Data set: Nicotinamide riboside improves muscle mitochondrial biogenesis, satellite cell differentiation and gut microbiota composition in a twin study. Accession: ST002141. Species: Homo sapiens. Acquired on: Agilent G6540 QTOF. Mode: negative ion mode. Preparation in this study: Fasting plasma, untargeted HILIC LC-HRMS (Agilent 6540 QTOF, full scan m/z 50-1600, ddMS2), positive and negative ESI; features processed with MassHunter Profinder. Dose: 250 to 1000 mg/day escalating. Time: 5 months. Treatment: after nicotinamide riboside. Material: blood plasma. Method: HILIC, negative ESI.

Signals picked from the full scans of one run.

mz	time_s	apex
1191.252	25	5.3e3
1127.240	25	5.3e3
985.232	25	4.8e3
1019.200	25	4.7e3
1083.210	25	4.3e3
1049.242	25	4.2e3
1113.254	25	3.4e3
1147.221	25	3.3e3
1211.234	25	3.3e3
573.129	26	8.3e4
679.153	26	2.0e4
509.116	26	1.7e4
615.139	26	1.7e4
743.165	26	1.6e4
807.179	26	1.6e4
551.127	26	1.4e4
569.133	26	4.7e3
601.156	26	4.2e3
697.157	26	2.2e3
583.256	27	6.8e4
304.992	27	2.7e3
483.001	27	2.5e3
687.000	27	2.2e3
291.000	27	2.2e3
665.001	27	1.8e3
715.003	27	1.7e3
647.001	27	1.7e3
809.003	27	1.7e3
595.493	27	1.0e4
244.988	27	4.2e3
423.000	27	2.8e3
599.000	27	2.4e3
266.992	27	2.1e3
330.989	27	2.0e3
713.003	27	1.9e3
240.991	27	1.9e3
689.001	27	1.9e3
280.990	27	1.9e3
641.000	27	1.8e3
625.000	27	1.8e3
